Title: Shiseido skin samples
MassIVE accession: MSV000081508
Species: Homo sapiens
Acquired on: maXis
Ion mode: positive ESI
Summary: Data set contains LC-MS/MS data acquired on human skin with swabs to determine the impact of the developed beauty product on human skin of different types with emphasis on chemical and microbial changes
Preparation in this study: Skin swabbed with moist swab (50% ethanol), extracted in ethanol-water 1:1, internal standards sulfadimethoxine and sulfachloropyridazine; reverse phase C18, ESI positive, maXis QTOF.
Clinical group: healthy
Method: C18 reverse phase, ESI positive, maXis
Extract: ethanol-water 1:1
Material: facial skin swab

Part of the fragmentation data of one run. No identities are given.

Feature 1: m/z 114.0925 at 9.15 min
#Product m/z;rel_int
114.0896;1.000
114.0640;0.060

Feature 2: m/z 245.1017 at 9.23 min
#Product m/z;rel_int
91.9616;1.000
124.0975;1.000
107.9649;0.859
175.9548;0.652
199.1209;0.631
243.1188;0.555
180.9665;0.261

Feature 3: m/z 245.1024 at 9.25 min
#Product m/z;rel_int
245.1021;1.000
163.0971;0.296
186.0565;0.291

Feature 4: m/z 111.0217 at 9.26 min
#Product m/z;rel_int
91.0085;1.000

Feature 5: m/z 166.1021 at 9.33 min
#Product m/z;rel_int
166.0990;1.000
124.0883;0.222
107.0467;0.108
126.0598;0.093
135.9618;0.083

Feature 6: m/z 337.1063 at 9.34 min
#Product m/z;rel_int
337.1038;1.000
335.1777;0.568
199.0953;0.392
151.1020;0.344
321.3095;0.249
256.2612;0.198
320.2862;0.176
335.2292;0.161
190.8998;0.155

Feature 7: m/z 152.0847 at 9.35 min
#Product m/z;rel_int
152.0837;1.000
95.0503;0.771
125.0848;0.645
124.0841;0.627
133.9776;0.536
111.0665;0.506
118.9661;0.362

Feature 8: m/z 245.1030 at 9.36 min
#Product m/z;rel_int
124.0873;1.000
211.1023;0.883
227.1103;0.773
118.9748;0.681
226.9783;0.530

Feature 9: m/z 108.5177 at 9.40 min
#Product m/z;rel_int
108.0535;1.000

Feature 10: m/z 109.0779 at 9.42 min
#Product m/z;rel_int
109.0761;1.000
91.9646;0.165

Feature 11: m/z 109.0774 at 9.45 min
#Product m/z;rel_int
109.0765;1.000

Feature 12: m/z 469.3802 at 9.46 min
#Product m/z;rel_int
469.3804;1.000
107.9682;0.138
183.2115;0.116
115.1144;0.109
466.9855;0.067
396.8868;0.055
179.0898;0.053
467.3613;0.052
288.1783;0.046
269.8174;0.041

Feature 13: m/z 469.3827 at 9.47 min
#Product m/z;rel_int
469.3796;1.000
327.0619;0.148
254.1273;0.138
284.8954;0.129
301.9031;0.126
467.3686;0.105
304.1033;0.089
421.8937;0.088
332.2574;0.080
310.1005;0.077

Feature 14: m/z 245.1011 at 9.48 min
#Product m/z;rel_int
245.1018;1.000
133.9762;0.224
201.9777;0.196
190.1350;0.184
176.0658;0.163
231.1667;0.126

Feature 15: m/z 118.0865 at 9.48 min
#Product m/z;rel_int
118.0891;1.000
108.7372;0.054

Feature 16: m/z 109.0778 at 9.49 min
#Product m/z;rel_int
109.0741;1.000
99.5135;0.179

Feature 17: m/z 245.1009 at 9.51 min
#Product m/z;rel_int
245.1024;1.000
107.9750;0.319
215.1562;0.221
223.9960;0.137

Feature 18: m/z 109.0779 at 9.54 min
#Product m/z;rel_int
108.0905;1.000
109.0802;0.783
109.2605;0.169

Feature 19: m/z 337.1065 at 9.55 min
#Product m/z;rel_int
337.1080;1.000
247.2216;0.197
148.9351;0.184
321.0001;0.174
196.9841;0.134
199.0185;0.066

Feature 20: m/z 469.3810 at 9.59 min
#Product m/z;rel_int
469.3795;1.000
343.2426;0.109
466.2957;0.107
241.9167;0.099
299.1216;0.096
403.2200;0.096
447.9892;0.089
399.2126;0.088
332.9223;0.081
467.0006;0.071

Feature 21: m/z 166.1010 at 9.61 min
#Product m/z;rel_int
124.0864;1.000
125.0840;0.827
95.9482;0.250
126.0617;0.228

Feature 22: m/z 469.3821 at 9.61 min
#Product m/z;rel_int
469.3765;1.000
287.1770;0.196
329.0607;0.119
90.9741;0.116
133.0867;0.114
213.0130;0.111
272.9222;0.111
452.4655;0.097
467.3429;0.097
308.8881;0.095

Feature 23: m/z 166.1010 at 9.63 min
#Product m/z;rel_int
124.0901;1.000
80.9470;0.344
120.0815;0.200

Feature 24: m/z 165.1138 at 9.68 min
#Product m/z;rel_int
91.3348;1.000
136.8011;0.327

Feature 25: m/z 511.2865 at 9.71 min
#Product m/z;rel_int
509.4986;1.000
142.9363;0.594
511.2884;0.481
310.3120;0.346
160.9528;0.324
299.3123;0.264
253.2635;0.248
193.9587;0.226
307.1642;0.220
509.5779;0.217

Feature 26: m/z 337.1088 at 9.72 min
#Product m/z;rel_int
224.1285;1.000
215.1855;0.923
319.2856;0.779
225.1200;0.683
191.9033;0.538
267.1497;0.538
74.9558;0.173

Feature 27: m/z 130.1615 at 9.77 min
#Product m/z;rel_int
130.1588;1.000
108.5152;0.294

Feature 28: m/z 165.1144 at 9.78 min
#Product m/z;rel_int
165.1113;1.000
107.0563;0.452
125.0845;0.294
83.0562;0.224

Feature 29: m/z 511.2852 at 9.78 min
#Product m/z;rel_int
142.9392;1.000
511.2834;0.378
493.4428;0.208
160.9705;0.199
140.0706;0.138
301.0752;0.115
256.9497;0.108
261.1248;0.108
216.9403;0.104
206.8894;0.095

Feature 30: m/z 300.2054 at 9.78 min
#Product m/z;rel_int
184.8907;1.000
283.1714;0.885
216.8871;0.392
279.9143;0.383
187.0047;0.379
133.0965;0.315
255.1631;0.311
107.9650;0.298
238.8728;0.298
274.9430;0.251

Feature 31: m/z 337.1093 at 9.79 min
#Product m/z;rel_int
337.1043;1.000
119.0482;0.256
329.9985;0.224
294.9759;0.189
313.9928;0.189
161.0130;0.152
158.9694;0.139
221.1546;0.127
278.1457;0.112
279.1030;0.106

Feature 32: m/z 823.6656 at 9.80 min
#Product m/z;rel_int
823.6608;1.000
563.3883;0.119
617.3922;0.103
115.1171;0.100
804.5170;0.091
820.4998;0.090
222.9762;0.088
549.8992;0.074
808.0616;0.067
665.4534;0.066

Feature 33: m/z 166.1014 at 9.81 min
#Product m/z;rel_int
166.1014;1.000
124.0858;0.464
125.0793;0.307
147.9306;0.186
80.9527;0.175
148.0902;0.168
149.0887;0.157

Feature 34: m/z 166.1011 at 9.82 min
#Product m/z;rel_int
166.0996;1.000
124.0893;0.854
107.0606;0.370
149.0641;0.290
125.0701;0.193

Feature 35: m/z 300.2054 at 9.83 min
#Product m/z;rel_int
283.1736;1.000
89.0592;0.369
184.9818;0.339
203.9030;0.332
233.0769;0.285
284.1917;0.274
172.8653;0.248
297.9068;0.245
252.8765;0.237
131.0728;0.219

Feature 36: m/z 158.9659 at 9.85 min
#Product m/z;rel_int
90.9782;1.000
158.9682;0.387

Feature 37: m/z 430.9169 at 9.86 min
#Product m/z;rel_int
226.9553;1.000
429.2514;0.438
205.0784;0.332
299.8855;0.310
294.9359;0.281
263.0908;0.256
226.9301;0.241
120.9868;0.233
411.0448;0.230
129.0060;0.213

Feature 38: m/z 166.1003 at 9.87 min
#Product m/z;rel_int
166.0981;1.000
124.0884;0.280
107.0632;0.208
80.9466;0.160
83.0608;0.112

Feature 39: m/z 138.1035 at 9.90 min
#Product m/z;rel_int
138.1028;1.000
109.0849;0.068

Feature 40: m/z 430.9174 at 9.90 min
#Product m/z;rel_int
226.9504;1.000
228.9577;0.242
294.9473;0.219
236.9889;0.188
90.9788;0.183
170.0406;0.159
363.1975;0.152
216.9232;0.140
362.9196;0.140
291.1345;0.135

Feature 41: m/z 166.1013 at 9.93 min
#Product m/z;rel_int
124.0874;1.000
149.0632;0.531
148.0824;0.495
125.0897;0.443
125.0737;0.401
106.9048;0.344

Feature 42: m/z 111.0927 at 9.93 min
#Product m/z;rel_int
111.0914;1.000
93.0489;0.082

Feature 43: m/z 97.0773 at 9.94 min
#Product m/z;rel_int
97.0765;1.000

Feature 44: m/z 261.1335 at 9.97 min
#Product m/z;rel_int
261.1295;1.000
220.9154;0.108
242.9076;0.095
228.8948;0.093
156.8980;0.085
222.9379;0.084
218.9504;0.078
224.9266;0.077
242.9439;0.071
249.9211;0.070

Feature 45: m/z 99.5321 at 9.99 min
#Product m/z;rel_int
88.0244;1.000
97.0288;0.959
79.0174;0.687
97.0090;0.399
87.0043;0.234
88.0027;0.073
96.0104;0.061
84.9498;0.052
98.0060;0.050
91.0285;0.049

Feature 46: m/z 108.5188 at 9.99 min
#Product m/z;rel_int
98.0130;1.000
88.0226;0.824
96.0082;0.462
90.9483;0.439
106.0167;0.413
87.0037;0.373
107.0175;0.337
98.9593;0.296
89.9667;0.283
100.0177;0.247
